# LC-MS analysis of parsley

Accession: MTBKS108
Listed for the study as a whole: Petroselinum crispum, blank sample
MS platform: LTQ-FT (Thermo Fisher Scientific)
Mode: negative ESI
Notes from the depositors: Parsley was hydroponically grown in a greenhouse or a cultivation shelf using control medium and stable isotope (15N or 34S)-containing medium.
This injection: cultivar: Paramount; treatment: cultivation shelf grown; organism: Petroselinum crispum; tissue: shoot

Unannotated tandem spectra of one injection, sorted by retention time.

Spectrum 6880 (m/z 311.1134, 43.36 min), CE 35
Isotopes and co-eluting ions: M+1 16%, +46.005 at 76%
strong (>30%): 146.9913 283.0651 296.2300
medium (5-30%): 103.0363 222.8674 239.0570 246.9565 267.2313 281.0109 293.3010
weak (<5%): 144.9841 231.0997

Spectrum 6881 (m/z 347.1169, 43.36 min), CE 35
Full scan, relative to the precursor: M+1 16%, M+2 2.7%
strong (>30%): 267.2342
medium (5-30%): 155.1141 205.1405 223.1612 303.1605 329.2039

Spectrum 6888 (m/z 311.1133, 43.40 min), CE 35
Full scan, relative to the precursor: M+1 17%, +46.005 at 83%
strong (>30%): 147.0245 267.1497 283.0562 284.2455
medium (5-30%): 249.1137 250.9381 277.2769 291.2142 296.0984
weak (<5%): 119.0619 252.2467

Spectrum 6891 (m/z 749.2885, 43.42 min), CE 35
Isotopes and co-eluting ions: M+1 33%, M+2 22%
strong (>30%): 563.2076 705.1052
medium (5-30%): 392.7420 408.8425 628.0980 648.4581 659.4833 661.4333 663.5273 675.4481 703.2861 713.3472 730.2617 731.2914

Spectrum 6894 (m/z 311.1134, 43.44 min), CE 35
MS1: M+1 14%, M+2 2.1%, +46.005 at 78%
strong (>30%): 147.0039 283.2283 293.2860
medium (5-30%): 102.9642 190.7794 199.1316 221.0528 231.1439 267.2021 280.9822

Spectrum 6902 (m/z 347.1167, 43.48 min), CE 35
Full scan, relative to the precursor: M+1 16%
strong (>30%): 267.1646
medium (5-30%): 155.1041 223.1368 303.1611 319.1763 329.2914

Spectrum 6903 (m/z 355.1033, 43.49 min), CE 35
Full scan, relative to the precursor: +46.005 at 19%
strong (>30%): 193.0793
medium (5-30%): 127.1098 176.9473 209.0361 217.2067 271.2684 274.2974 295.1100 311.2730 323.1189 325.3434 337.2480 339.2482 340.3564

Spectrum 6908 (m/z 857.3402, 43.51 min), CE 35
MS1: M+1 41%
strong (>30%): 681.5128 839.4240
medium (5-30%): 310.9163 347.2605 501.4740 519.4307 579.3149 677.3986 695.2659 795.2790 797.4705 813.2846 827.4547 838.2339

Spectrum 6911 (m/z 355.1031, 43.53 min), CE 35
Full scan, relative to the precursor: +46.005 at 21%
strong (>30%): 193.1662 340.1613
medium (5-30%): 126.9034 203.0526 223.2686 224.0756 239.2962 244.9383 282.1760 283.1200 323.1743 323.9269 325.3674 337.2441

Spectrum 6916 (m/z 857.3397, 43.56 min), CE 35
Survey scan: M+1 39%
strong (>30%): 839.5026
medium (5-30%): 310.8551 347.2130 519.4805 551.3051 579.5028 634.4407 681.5967 694.2815 695.4362 777.5409 797.2540 813.7365 827.4142

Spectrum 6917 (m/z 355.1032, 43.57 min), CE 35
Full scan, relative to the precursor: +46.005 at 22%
strong (>30%): 193.1977 235.2914 337.3245 340.1296
medium (5-30%): 151.0668 178.8147 209.0299 217.2439 222.0963 235.9442 253.1306 275.1226 310.1460 311.1621

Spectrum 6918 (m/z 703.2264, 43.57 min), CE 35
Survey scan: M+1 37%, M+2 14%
strong (>30%): 526.5344 684.4984 685.4813
medium (5-30%): 383.0316 417.1628 527.4518 529.1188 597.5046 604.0491 615.2216 623.6215 639.1974 666.1452 688.1790

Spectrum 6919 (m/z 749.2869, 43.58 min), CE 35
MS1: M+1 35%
strong (>30%): 563.2784 705.2282
medium (5-30%): 269.1123 349.1998 393.1436 572.3770 573.1523 573.7746 587.2221 610.3340 615.0714 619.1518 687.5045 731.3591

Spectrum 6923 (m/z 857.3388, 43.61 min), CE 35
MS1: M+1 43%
strong (>30%): 839.5024
medium (5-30%): 310.9449 347.2597 519.4811 635.4060 676.2313 681.3907 694.0920 695.4101 735.5089 812.3354 813.3741 821.3391 827.6068

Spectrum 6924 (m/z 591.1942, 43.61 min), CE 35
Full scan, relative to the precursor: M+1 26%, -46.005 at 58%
strong (>30%): 445.2499
medium (5-30%): 427.2339 429.1060 572.0358 573.4476
weak (<5%): 505.2137 546.5620

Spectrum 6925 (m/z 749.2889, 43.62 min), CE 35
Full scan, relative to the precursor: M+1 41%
strong (>30%): 563.2712 572.5313 705.3928 731.3577
medium (5-30%): 269.2280 348.8754 506.3617 545.4365 570.4485 573.3643 651.4930 661.2747 713.5173 730.2811

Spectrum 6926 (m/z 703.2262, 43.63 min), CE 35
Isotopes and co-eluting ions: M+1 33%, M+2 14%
strong (>30%): 526.4526 684.5547 685.5377
medium (5-30%): 399.2487 447.7327 509.3118 525.3475 527.5224 545.3058 553.3064 563.5215 640.8100 643.4176 659.3824

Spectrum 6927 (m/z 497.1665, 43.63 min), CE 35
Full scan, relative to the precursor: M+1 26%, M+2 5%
strong (>30%): 163.0339 333.1913 479.2349
medium (5-30%): 171.0667 177.0627 189.0151 195.0400 212.9344 230.9859 237.0405 273.1345 315.1751 325.1915 451.3852

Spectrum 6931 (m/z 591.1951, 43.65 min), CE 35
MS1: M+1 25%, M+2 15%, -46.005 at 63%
strong (>30%): 445.3146
medium (5-30%): 427.3504 547.5346
weak (<5%): 572.6017

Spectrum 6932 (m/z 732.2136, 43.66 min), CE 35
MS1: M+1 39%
strong (>30%): 563.1545 605.3499 688.4356
medium (5-30%): 269.0903 284.0999 299.1417 545.3209 555.7343 593.0021 635.3991 645.2219 685.8843 687.2649 702.3035

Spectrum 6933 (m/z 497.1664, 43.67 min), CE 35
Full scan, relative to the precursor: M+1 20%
strong (>30%): 163.0875 333.2195 479.1771
medium (5-30%): 170.9566 176.9947 189.0635 195.0406 219.0787 237.0340 273.1348 325.1295 451.3668
weak (<5%): 315.1795

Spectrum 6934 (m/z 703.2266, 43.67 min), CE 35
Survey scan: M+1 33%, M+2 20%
strong (>30%): 526.3961 527.4271 541.4813 617.4050 659.4423 667.6616 684.5024 685.4333
medium (5-30%): 269.1922 375.2682 417.4303 564.3045 615.3500 626.4712

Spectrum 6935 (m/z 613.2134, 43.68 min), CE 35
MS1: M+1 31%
strong (>30%): 539.3094 569.4531 595.2989
medium (5-30%): 399.3026 417.2406 450.9494 457.7081 458.3463 464.6519 493.1873 527.6279 551.2582 553.2551 568.7708

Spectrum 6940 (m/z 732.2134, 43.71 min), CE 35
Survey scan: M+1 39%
strong (>30%): 688.4338
medium (5-30%): 269.1261 284.1768 299.0567 417.3290 462.3550 545.3307 563.3918 593.5453 605.2941 687.7424 713.4073
weak (<5%): 347.4048 569.4875

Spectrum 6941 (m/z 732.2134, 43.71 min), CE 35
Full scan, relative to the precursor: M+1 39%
strong (>30%): 299.0956 564.3086 689.2951 715.3715
medium (5-30%): 269.1782 270.0371 399.0582 546.3292 557.4282 563.2908 594.3090 605.1549 671.6166 688.4865

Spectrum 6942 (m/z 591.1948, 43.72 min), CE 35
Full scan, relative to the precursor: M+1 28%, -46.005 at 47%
strong (>30%): 445.2435
medium (5-30%): 427.1689
weak (<5%): 573.4466

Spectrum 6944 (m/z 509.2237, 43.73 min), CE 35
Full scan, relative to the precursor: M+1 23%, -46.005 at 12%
strong (>30%): 463.3397
weak (<5%): 491.4770

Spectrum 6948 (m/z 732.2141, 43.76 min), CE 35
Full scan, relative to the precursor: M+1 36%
strong (>30%): 688.4167
medium (5-30%): 269.1661 284.0982 299.2456 563.3464 569.1576 593.2120 605.2048 687.2590 713.2892
weak (<5%): 545.2094 714.4019

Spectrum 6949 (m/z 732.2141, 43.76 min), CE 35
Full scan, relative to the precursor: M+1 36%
strong (>30%): 283.9954 299.0703 417.2863 563.1954 564.2841 689.2991 715.4606
medium (5-30%): 444.8694 463.3707 594.3360 606.1813 653.4836 673.2565 714.4922

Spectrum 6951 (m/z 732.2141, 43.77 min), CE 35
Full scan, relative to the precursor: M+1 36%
strong (>30%): 607.3976 613.3257 690.2018 715.5366 716.3318
medium (5-30%): 285.0283 300.0126 399.2368 557.7702 558.4625 616.3695 672.5291 687.7254 698.4825

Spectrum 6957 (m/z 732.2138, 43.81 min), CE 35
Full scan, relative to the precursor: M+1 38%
strong (>30%): 299.1675 689.3060
medium (5-30%): 300.1190 417.2889 545.1782 563.1201 564.1905 593.3007 594.4006 605.2945 606.2957 714.9320 715.5547 716.6718

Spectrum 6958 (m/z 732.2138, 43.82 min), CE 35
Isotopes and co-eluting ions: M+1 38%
strong (>30%): 300.2007 417.3088 672.4448 689.4239 690.4374 715.6832 716.4494
medium (5-30%): 301.1965 527.4848 564.4003 565.3376 571.5998 607.4494 645.3380

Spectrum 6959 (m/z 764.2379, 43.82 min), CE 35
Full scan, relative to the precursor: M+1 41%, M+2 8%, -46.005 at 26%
strong (>30%): 299.1525 300.2117 301.1401 463.2175 594.2874 595.5178 637.3536 720.4489 746.2863
medium (5-30%): 399.2211 554.7742 600.3618 643.4095 674.4985

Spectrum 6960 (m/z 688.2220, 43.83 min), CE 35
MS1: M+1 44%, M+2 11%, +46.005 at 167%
strong (>30%): 269.1577 545.2438 563.2326
medium (5-30%): 556.3589 605.2943
weak (<5%): 311.1550

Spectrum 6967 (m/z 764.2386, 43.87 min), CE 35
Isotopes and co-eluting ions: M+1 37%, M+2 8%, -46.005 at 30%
strong (>30%): 285.2397 299.1721 300.1504 462.4738 556.2359 594.3264 595.3515 599.6566 636.3339 637.3799 719.5225 745.3261 746.2634
medium (5-30%): 635.3312

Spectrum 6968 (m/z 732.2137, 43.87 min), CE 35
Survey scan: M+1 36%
strong (>30%): 299.2655 418.0581 538.2474 569.4697 595.4291 647.2941 690.3187 715.9600 716.5694
medium (5-30%): 285.1656 565.2553 613.3315 672.4262 689.3102

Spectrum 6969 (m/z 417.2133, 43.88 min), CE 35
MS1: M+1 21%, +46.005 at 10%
strong (>30%): 373.2085 399.3417
medium (5-30%): 124.9508 163.1984 187.1534 191.0578 237.0723 259.1176 265.3173 289.1493 327.2051 342.9543 345.1232 371.1595

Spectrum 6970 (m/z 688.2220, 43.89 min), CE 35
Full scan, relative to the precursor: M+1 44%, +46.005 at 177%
strong (>30%): 269.0369 545.3131 563.2413
medium (5-30%): 443.2606 556.2650 605.3376

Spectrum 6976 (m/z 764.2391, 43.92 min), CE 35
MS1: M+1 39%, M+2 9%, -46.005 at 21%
strong (>30%): 299.1708 400.1775 594.1119 595.0820 599.3754 636.3281 637.1964 720.2211 745.3154 746.4669
medium (5-30%): 300.1715 567.7908 619.3506 643.1454

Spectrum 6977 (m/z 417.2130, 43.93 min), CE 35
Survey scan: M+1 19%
strong (>30%): 373.2585
medium (5-30%): 148.9037 151.9928 190.9973 207.0676 233.1331 255.2700 256.1688 273.1318 297.2830 349.1337 361.2876 375.2010 399.2927

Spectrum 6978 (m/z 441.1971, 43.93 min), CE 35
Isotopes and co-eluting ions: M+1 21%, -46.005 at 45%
strong (>30%): 219.0093 278.8448 307.1934 308.1274 345.1685 353.2531 369.0196 397.2963 405.3499 422.2788
medium (5-30%): 261.2243 292.1620 395.2758 399.3625

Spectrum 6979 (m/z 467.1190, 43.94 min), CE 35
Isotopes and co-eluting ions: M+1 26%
strong (>30%): 421.1978
medium (5-30%): 335.1813 448.3352

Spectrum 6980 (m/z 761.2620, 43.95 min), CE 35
strong (>30%): 553.2193
medium (5-30%): 714.6093 717.4415
weak (<5%): 725.4732 742.3936

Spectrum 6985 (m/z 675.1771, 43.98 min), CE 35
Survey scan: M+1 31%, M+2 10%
strong (>30%): 513.2443 553.4702 615.4648 657.4153
medium (5-30%): 293.2372 343.1730 448.2877 487.3367 531.2559 535.2653 587.0589 630.1133 631.2535 639.3538

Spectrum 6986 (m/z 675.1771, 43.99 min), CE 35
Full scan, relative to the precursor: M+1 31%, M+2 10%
strong (>30%): 487.3314 488.2943 553.6317 657.8285 658.4676
medium (5-30%): 434.6590 514.2184 565.9544 571.0534 586.1081 587.8093 600.4725 615.6931 616.4798

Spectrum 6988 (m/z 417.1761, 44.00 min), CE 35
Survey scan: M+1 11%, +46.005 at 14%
strong (>30%): 255.3000 349.2420 371.2638 373.2186 402.3054
medium (5-30%): 136.0537 201.9630 240.8377 250.0608 329.3134 357.3772 375.3811 378.0672 399.4140

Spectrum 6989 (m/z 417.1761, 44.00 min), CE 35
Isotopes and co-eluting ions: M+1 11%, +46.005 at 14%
strong (>30%): 287.2427 401.1593
medium (5-30%): 161.0373 182.9814 283.1897 327.0417 343.0146 345.2015 347.1008 357.3788 359.3947 375.3753 386.8945 402.3235

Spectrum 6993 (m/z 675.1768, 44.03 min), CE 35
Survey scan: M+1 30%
strong (>30%): 487.2906 554.3271 657.2825
medium (5-30%): 334.9692 337.1340 499.9693 513.2833 600.8718 615.3242 630.5954 631.6389 639.9408 654.1409 658.6907

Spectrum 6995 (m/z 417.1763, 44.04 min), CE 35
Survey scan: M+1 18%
strong (>30%): 285.1925 293.2887 373.3332
medium (5-30%): 162.9451 167.1552 191.8798 219.1567 241.1052 251.0878 314.1204 327.2111 331.2177 349.2091 357.2511

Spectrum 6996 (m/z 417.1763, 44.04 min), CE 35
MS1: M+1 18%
strong (>30%): 257.0417 287.2096 359.3033 375.2753 401.2072
medium (5-30%): 160.9002 253.2605 271.2838 331.2311 345.1912 357.0542 373.2333 400.2331 402.3045

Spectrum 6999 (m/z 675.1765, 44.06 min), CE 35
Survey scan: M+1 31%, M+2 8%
strong (>30%): 383.1299
medium (5-30%): 425.2073 587.0375 631.0614

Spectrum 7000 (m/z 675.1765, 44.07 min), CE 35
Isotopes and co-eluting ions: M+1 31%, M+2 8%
strong (>30%): 291.1872 335.3815 344.0122 345.0236 383.0189 384.2219 449.1586 585.9769 589.5869 590.3320 631.7004 632.4296 657.3168 658.5201

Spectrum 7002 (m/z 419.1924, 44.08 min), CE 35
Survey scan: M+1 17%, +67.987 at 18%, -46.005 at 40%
strong (>30%): 287.2032 401.3055
medium (5-30%): 257.2953 289.3511 299.1677 347.3433 377.3116 387.4570 391.1016 405.4872
weak (<5%): 160.9438 373.3993 375.1784

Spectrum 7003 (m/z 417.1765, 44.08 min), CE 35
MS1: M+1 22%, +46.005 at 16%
strong (>30%): 233.1229 255.1139 285.0499 292.9840 326.9538 349.0979 371.4008 372.2029 372.9998 398.8471
medium (5-30%): 160.8251 253.2704 343.1863 385.3622

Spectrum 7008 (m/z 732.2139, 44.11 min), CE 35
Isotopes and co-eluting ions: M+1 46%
strong (>30%): 545.3121 563.2125 605.2867
medium (5-30%): 269.1331 462.3063 672.2020 688.3666
weak (<5%): 671.4103

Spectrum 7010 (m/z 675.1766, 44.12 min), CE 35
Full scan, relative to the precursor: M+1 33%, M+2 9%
strong (>30%): 384.2463 633.4253 659.2701
medium (5-30%): 383.1858 385.2809 556.2803 584.6790 617.4522 632.2949 647.4073 658.5928 660.1094
weak (<5%): 364.9330 589.2044

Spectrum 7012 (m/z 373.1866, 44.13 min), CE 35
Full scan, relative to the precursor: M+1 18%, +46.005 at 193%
strong (>30%): 143.0429 161.0537 179.0189 313.1833 327.2628 329.3450 355.1865
medium (5-30%): 112.8952 119.0469 131.0946 178.2147 328.6553 343.1797 358.2600

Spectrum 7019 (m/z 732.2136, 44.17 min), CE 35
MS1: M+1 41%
strong (>30%): 545.1819 563.2242 605.2518
medium (5-30%): 269.1409 462.1793 671.3134 688.4499
weak (<5%): 714.1905

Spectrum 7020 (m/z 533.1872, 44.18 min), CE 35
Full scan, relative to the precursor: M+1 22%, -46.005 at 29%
strong (>30%): 175.0753 221.1263 279.2140 341.2058 401.3203 447.3917 461.1068 464.5679 489.2826 497.3398 515.1243
medium (5-30%): 371.0266 392.2304 444.0203

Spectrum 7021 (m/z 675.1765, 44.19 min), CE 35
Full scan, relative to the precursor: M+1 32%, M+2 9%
strong (>30%): 385.2539 632.8873 633.5319 641.4985 659.2377
medium (5-30%): 336.1467 383.0020 384.0928 500.8415 556.8889 575.1898 587.1080 589.1683 647.4404
